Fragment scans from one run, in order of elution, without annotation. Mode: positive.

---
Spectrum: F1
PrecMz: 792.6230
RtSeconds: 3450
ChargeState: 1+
masses: [184.022, 185.042, 186.007, 187.032, 651.583, 749.622]
heights: [1000, 375, 448, 153, 532, 103]

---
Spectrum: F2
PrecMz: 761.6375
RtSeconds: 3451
masses: [184.010, 185.164, 296.300]
heights: [1000, 149, 66]

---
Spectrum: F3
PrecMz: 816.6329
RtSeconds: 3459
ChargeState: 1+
masses: [183.993, 184.944, 186.020, 675.639, 693.409, 773.506]
heights: [1000, 171, 42, 186, 58, 165]

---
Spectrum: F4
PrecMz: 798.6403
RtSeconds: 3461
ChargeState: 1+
masses: [95.085, 97.064, 120.966, 121.100, 145.997, 164.008, 176.992, 184.073, 185.076, 307.298, 414.269, 445.270, 487.220, 635.540, 657.518, 675.527, 755.495]
heights: [64, 47, 381, 48, 106, 570, 44, 1000, 40, 160, 53, 52, 282, 53, 666, 91, 584]

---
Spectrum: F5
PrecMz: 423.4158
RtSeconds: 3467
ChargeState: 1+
masses: [163.160, 349.315, 369.361]
heights: [190, 60, 1000]

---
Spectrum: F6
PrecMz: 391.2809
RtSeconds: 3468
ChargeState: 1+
masses: [292.299, 293.303, 391.279]
heights: [129, 983, 1000]

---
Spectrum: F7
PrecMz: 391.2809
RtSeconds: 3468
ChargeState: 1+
masses: [294.314]
heights: [1000]

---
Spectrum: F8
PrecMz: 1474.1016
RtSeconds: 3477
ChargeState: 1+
masses: [361.348, 392.282, 393.322, 579.624, 580.544, 581.670, 612.484, 720.521, 721.570, 722.635, 752.668, 753.659, 754.684, 851.605, 970.828, 971.974, 972.892, 974.027]
heights: [124, 244, 157, 558, 1000, 374, 122, 690, 520, 280, 519, 788, 443, 95, 222, 217, 500, 96]

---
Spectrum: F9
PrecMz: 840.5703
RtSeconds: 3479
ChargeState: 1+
masses: [183.958, 184.886, 491.312, 524.362, 547.212, 556.819, 566.595, 655.590, 656.534, 678.638, 717.405, 796.645, 797.712, 822.905]
heights: [1000, 157, 105, 73, 68, 95, 66, 463, 74, 148, 91, 71, 82, 117]

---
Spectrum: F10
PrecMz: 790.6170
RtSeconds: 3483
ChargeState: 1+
masses: [183.968, 185.086, 186.104]
heights: [1000, 215, 103]

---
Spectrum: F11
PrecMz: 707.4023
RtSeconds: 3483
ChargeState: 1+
masses: [184.051, 321.955, 333.281, 351.345, 565.635, 689.531, 690.377]
heights: [64, 316, 289, 1000, 45, 160, 671]

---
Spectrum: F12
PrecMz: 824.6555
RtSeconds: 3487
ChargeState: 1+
masses: [125.000, 184.073, 185.077, 252.267, 264.268]
heights: [44, 1000, 130, 74, 418]

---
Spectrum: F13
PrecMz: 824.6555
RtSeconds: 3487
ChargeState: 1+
masses: [184.120, 644.639, 646.790, 655.564, 662.725, 824.665]
heights: [54, 1000, 133, 50, 321, 58]

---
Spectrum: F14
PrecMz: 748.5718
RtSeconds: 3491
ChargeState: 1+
masses: [155.058, 184.053, 185.001, 280.267, 281.170, 364.324, 435.142, 491.532, 579.896, 605.633, 607.685, 624.859, 650.650, 651.606, 720.656, 729.617, 730.726, 748.573]
heights: [98, 580, 81, 104, 87, 86, 107, 99, 233, 89, 715, 80, 150, 83, 77, 92, 111, 1000]

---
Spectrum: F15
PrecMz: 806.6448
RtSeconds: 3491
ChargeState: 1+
masses: [95.085, 184.073, 250.252, 252.268, 262.253, 264.268, 280.263, 282.279, 626.586, 628.602]
heights: [41, 414, 115, 152, 634, 1000, 62, 101, 123, 70]

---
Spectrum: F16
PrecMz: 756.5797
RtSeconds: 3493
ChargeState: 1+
masses: [390.275, 391.284, 392.424, 613.569, 614.725, 615.615, 697.596, 738.738]
heights: [44, 71, 41, 73, 181, 1000, 122, 58]

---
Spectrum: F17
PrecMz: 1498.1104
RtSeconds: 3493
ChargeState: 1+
masses: [392.417, 605.558, 611.614, 655.647, 734.565, 735.648, 746.575, 752.570, 762.654, 763.672, 777.925, 796.521, 883.527, 918.679, 946.814, 996.783, 1040.036, 1438.151]
heights: [255, 586, 146, 217, 586, 220, 519, 1000, 877, 485, 188, 125, 198, 114, 137, 319, 124, 222]

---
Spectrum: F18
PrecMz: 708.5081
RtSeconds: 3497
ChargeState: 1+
masses: [495.265, 496.268, 551.328, 552.331, 607.390, 608.393, 664.456]
heights: [257, 521, 322, 1000, 135, 788, 197]

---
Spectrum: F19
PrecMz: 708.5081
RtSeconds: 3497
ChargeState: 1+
masses: [361.393, 440.201, 528.450, 589.641, 608.628, 611.386, 663.883, 664.532, 691.536]
heights: [58, 83, 58, 45, 89, 120, 332, 1000, 155]

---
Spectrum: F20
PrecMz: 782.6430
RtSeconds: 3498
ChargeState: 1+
masses: [125.000, 184.073, 250.252, 251.256, 262.252, 263.256, 264.258]
heights: [55, 1000, 52, 47, 272, 270, 66]

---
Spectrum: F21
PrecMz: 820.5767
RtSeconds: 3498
masses: [679.588, 697.813, 777.568, 802.739]
heights: [1000, 57, 135, 72]

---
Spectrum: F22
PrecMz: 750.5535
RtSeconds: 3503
masses: [164.008, 184.073, 185.074, 361.274, 386.277, 390.275, 495.246, 606.560, 607.555, 608.559, 609.563, 707.492]
heights: [90, 149, 44, 75, 42, 45, 43, 41, 422, 325, 1000, 87]

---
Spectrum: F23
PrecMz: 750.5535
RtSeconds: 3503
masses: [364.241, 390.275, 606.585, 607.558, 608.589, 609.573, 707.577]
heights: [46, 90, 215, 496, 853, 1000, 159]

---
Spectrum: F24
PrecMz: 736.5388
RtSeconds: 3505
masses: [184.007, 184.980, 186.045, 292.342, 294.296, 498.478, 558.538, 663.618, 678.354, 718.666, 727.490]
heights: [1000, 308, 69, 117, 133, 42, 55, 81, 49, 59, 54]

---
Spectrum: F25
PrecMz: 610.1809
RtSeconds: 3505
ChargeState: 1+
masses: [149.045, 167.055, 221.084, 239.094, 281.051, 285.009, 299.061, 344.976, 355.069, 400.984, 415.036, 418.995]
heights: [168, 41, 271, 134, 141, 304, 194, 47, 1000, 101, 101, 64]

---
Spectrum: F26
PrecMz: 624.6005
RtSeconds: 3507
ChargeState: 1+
masses: [145.033, 155.193, 402.356, 530.317, 550.727, 562.886, 606.729]
heights: [260, 444, 548, 540, 343, 350, 1000]

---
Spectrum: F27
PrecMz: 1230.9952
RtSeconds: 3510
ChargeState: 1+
masses: [427.139, 550.451, 578.731, 580.492, 604.459, 605.233, 629.576, 814.749, 845.563, 987.840, 1023.719, 1081.815, 1174.629, 1180.759, 1198.848, 1212.898, 1214.061]
heights: [51, 139, 268, 352, 119, 106, 277, 192, 178, 186, 109, 70, 73, 50, 84, 309, 1000]

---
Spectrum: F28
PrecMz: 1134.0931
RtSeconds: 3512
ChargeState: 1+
masses: [424.316, 465.925, 483.246, 499.252, 501.252, 502.289, 506.182, 507.429, 510.453, 523.426, 528.114, 661.683, 877.697, 883.447, 885.466, 991.591, 1091.391, 1115.932]
heights: [241, 484, 245, 232, 377, 374, 776, 626, 463, 344, 178, 1000, 228, 133, 714, 740, 508, 683]

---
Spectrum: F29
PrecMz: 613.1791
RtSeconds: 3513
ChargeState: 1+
masses: [149.044, 221.084, 222.084, 223.080, 239.094, 283.048, 285.009, 286.009, 287.006, 288.006, 299.061, 300.062, 301.058, 355.069, 356.070, 357.067, 358.067, 403.981]
heights: [408, 407, 272, 238, 208, 154, 346, 389, 402, 215, 179, 206, 209, 454, 842, 967, 1000, 180]

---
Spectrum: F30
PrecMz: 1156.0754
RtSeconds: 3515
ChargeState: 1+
masses: [288.174, 505.362, 506.449, 520.536, 522.416, 555.219, 573.864, 588.572, 589.604, 590.645, 594.399, 1053.970, 1096.661, 1097.870, 1120.909, 1138.126, 1138.837, 1156.068]
heights: [111, 357, 153, 121, 91, 91, 176, 187, 1000, 549, 190, 145, 121, 193, 117, 320, 114, 194]

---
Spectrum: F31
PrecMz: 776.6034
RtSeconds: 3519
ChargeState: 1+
masses: [184.052, 185.133, 197.007, 385.286, 392.452, 414.393, 415.022, 510.176, 613.584, 636.248, 653.731, 733.549, 758.493]
heights: [487, 119, 50, 525, 1000, 66, 144, 117, 81, 66, 163, 798, 137]

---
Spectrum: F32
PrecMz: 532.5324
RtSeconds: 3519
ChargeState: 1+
masses: [264.268, 265.271, 266.275, 532.535]
heights: [549, 1000, 481, 730]

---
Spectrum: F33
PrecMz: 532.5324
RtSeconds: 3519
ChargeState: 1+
masses: [264.235, 265.248, 266.228, 285.257, 532.539]
heights: [577, 1000, 463, 59, 766]

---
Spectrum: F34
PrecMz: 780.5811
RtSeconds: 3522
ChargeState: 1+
masses: [387.323, 388.266, 389.275, 390.228, 391.314, 392.292, 393.286, 394.294, 600.662, 602.613, 618.606, 639.705, 762.552]
heights: [96, 320, 140, 1000, 355, 455, 727, 386, 496, 68, 439, 375, 431]

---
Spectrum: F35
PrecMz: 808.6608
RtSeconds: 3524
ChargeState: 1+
masses: [184.073, 185.076, 186.077, 264.267]
heights: [1000, 179, 96, 49]

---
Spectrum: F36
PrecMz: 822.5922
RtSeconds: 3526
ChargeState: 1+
masses: [184.076, 677.640, 681.752, 724.690, 763.769]
heights: [175, 57, 1000, 97, 48]

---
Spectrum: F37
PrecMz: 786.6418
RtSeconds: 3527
masses: [184.124, 294.247, 296.278, 727.618, 743.666]
heights: [64, 1000, 133, 145, 72]

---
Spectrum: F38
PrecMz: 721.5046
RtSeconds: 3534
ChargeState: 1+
masses: [184.010, 579.580, 580.557]
heights: [128, 156, 1000]

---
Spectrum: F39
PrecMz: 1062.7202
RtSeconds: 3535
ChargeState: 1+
masses: [331.938, 393.290, 411.746, 412.402, 424.239, 428.163, 433.219, 478.269, 498.377, 630.741, 641.850, 678.366, 731.665, 753.694, 770.846, 814.647, 1000.197, 1044.922]
heights: [73, 128, 118, 149, 643, 244, 127, 117, 1000, 76, 215, 90, 120, 88, 165, 136, 72, 454]

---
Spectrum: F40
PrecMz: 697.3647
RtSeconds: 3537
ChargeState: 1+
masses: [305.332, 311.231, 312.243, 323.279, 339.948, 599.544, 680.302, 681.410]
heights: [127, 90, 80, 1000, 314, 86, 785, 56]

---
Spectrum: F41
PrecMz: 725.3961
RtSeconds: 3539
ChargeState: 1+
masses: [292.357, 368.362, 386.317, 412.221, 518.480, 561.667, 583.650, 600.514, 601.465, 605.696, 616.375, 627.469, 681.593, 682.267, 706.748, 707.533, 721.444, 723.708]
heights: [114, 58, 118, 63, 51, 77, 65, 54, 141, 81, 62, 489, 1000, 50, 74, 81, 53, 96]

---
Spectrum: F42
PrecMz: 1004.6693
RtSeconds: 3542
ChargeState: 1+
masses: [219.146, 325.165, 354.180, 365.246, 373.111, 384.299, 444.389, 550.437, 568.488, 786.591, 820.785, 834.614, 944.998, 946.680, 948.727, 960.920, 977.717, 986.801]
heights: [251, 140, 250, 407, 322, 183, 143, 190, 225, 395, 147, 314, 165, 148, 1000, 141, 225, 491]

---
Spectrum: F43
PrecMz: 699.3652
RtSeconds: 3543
masses: [305.363, 306.381, 323.323, 324.297, 325.311, 340.051, 341.093, 342.033, 680.691, 681.706, 682.356]
heights: [132, 70, 668, 342, 481, 127, 99, 137, 46, 202, 1000]

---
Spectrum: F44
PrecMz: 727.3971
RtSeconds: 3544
masses: [369.282, 477.827, 487.315, 546.397, 563.796, 628.762, 629.687, 641.204, 669.611, 678.399, 683.626]
heights: [542, 322, 90, 885, 441, 974, 979, 364, 138, 625, 1000]

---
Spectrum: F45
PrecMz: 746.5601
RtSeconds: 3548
masses: [183.992, 463.228, 491.351, 605.672, 645.880, 648.773, 649.616, 728.815, 729.669]
heights: [360, 84, 62, 1000, 42, 99, 167, 48, 57]

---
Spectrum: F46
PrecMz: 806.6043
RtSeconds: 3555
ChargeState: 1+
masses: [390.232, 391.396, 418.436, 497.428, 498.407, 551.398, 552.642, 627.773, 645.756, 665.976, 789.619]
heights: [79, 125, 95, 1000, 293, 376, 82, 130, 203, 48, 89]

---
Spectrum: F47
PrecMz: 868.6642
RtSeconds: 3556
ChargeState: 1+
masses: [183.971, 184.966, 186.063, 584.373, 661.506, 683.741, 770.760, 781.615]
heights: [1000, 246, 77, 68, 60, 109, 42, 49]

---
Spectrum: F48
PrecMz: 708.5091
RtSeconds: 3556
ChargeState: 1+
masses: [152.108, 165.006, 253.188, 255.150, 381.187, 421.384, 451.316, 466.697, 523.455, 525.326, 533.297, 551.596, 638.055, 662.611, 663.488, 688.931, 690.377, 691.308]
heights: [135, 238, 381, 302, 176, 522, 253, 338, 588, 272, 214, 269, 719, 207, 1000, 760, 212, 229]

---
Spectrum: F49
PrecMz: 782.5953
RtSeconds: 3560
masses: [183.973, 364.357, 365.225, 497.296, 498.310, 525.386, 526.330, 599.476, 602.578, 620.602, 641.596, 723.487, 764.619, 782.592]
heights: [26, 15, 23, 86, 125, 24, 44, 15, 25, 33, 255, 96, 17, 1000]

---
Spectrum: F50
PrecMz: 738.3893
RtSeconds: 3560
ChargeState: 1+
masses: [95.085, 111.117, 120.966, 146.981, 164.008, 184.073, 185.077, 186.077, 187.080, 264.268, 292.298, 294.316, 295.320, 591.573, 613.567, 695.500, 712.933]
heights: [46, 40, 59, 503, 48, 1000, 336, 288, 52, 165, 66, 176, 113, 102, 55, 61, 45]

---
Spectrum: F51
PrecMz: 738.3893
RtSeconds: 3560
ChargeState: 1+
masses: [183.989, 185.118, 400.235, 448.955, 521.518, 558.613, 575.700, 576.670, 591.662, 592.669, 597.499, 613.573, 614.614, 640.567, 692.891, 695.021, 695.647, 720.576]
heights: [724, 309, 117, 114, 141, 258, 135, 162, 1000, 688, 378, 937, 566, 194, 255, 220, 968, 206]

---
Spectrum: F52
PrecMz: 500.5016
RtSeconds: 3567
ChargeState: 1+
masses: [292.340, 464.282, 482.411, 483.385, 492.050]
heights: [158, 258, 1000, 315, 418]

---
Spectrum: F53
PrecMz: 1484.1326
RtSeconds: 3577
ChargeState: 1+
masses: [392.325, 563.522, 650.509, 748.850, 749.724, 759.348, 779.417, 780.681, 798.396, 814.514, 857.581, 942.951, 955.032, 1031.109, 1364.818, 1424.135, 1425.175, 1425.954]
heights: [127, 74, 73, 84, 141, 95, 58, 1000, 89, 144, 103, 74, 275, 183, 138, 95, 115, 74]

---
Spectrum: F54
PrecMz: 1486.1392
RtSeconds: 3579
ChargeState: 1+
masses: [389.343, 390.315, 392.242, 393.334, 394.373, 563.682, 640.624, 641.686, 704.634, 705.702, 706.704, 780.601, 781.653, 782.639, 955.977, 956.980, 1031.965, 1032.889]
heights: [137, 120, 339, 229, 56, 50, 84, 51, 106, 199, 88, 485, 1000, 603, 81, 115, 86, 156]

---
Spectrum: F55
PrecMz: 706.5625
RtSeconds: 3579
masses: [184.073, 313.273, 314.276, 315.279, 392.292, 393.294, 394.298]
heights: [571, 736, 1000, 639, 88, 165, 119]

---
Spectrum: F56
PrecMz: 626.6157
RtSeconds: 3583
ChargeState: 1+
masses: [190.110, 269.176, 274.250, 313.070, 339.328, 340.378, 341.291, 427.794, 528.585, 534.695, 544.646, 563.637, 566.269, 581.488, 584.288, 602.384, 608.621, 609.605]
heights: [94, 187, 127, 256, 119, 175, 175, 117, 136, 127, 129, 202, 185, 310, 146, 112, 1000, 106]

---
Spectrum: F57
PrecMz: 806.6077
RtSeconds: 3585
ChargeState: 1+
masses: [183.976, 376.242, 452.324, 495.486, 497.279, 523.340, 524.013, 524.642, 525.384, 550.690, 553.562, 626.813, 628.707, 644.915, 662.636, 734.594, 763.826, 789.570]
heights: [888, 62, 92, 131, 93, 1000, 106, 86, 651, 53, 60, 109, 55, 117, 100, 132, 142, 78]

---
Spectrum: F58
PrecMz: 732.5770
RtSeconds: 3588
masses: [184.073, 339.289, 340.292, 341.296, 364.259, 365.263, 366.266, 367.320, 368.323, 369.326]
heights: [1000, 66, 91, 46, 48, 86, 48, 251, 493, 353]

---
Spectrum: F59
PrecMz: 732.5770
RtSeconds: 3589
masses: [184.094, 360.281, 364.440, 365.390, 366.372, 513.274, 579.620, 635.659, 676.819, 713.555, 714.669, 719.293]
heights: [1000, 123, 281, 308, 465, 100, 111, 258, 77, 292, 772, 92]

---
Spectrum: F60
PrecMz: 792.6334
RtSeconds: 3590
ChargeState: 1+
masses: [184.015, 185.017, 186.043, 651.553]
heights: [1000, 299, 99, 379]

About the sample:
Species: Mus musculus
Acquired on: LTQ Orbitrap Velos
Study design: Lipidomics of C57BL/6J mouse cortex after infection with wild-type West Nile virus, an E218A mutant, or mock inoculation with PBS. Samples were collected at 1, 2, 4 and 6 days after infection with 5 mice per group.
Sample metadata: material: brain cortex; extract: MPLEx chloroform/methanol, lipid phase; method: LC-MS/MS lipidomics, positive mode, C18 150 mm; treatment: wild-type West Nile virus; time: 2 days; strain: C57BL/6J
Data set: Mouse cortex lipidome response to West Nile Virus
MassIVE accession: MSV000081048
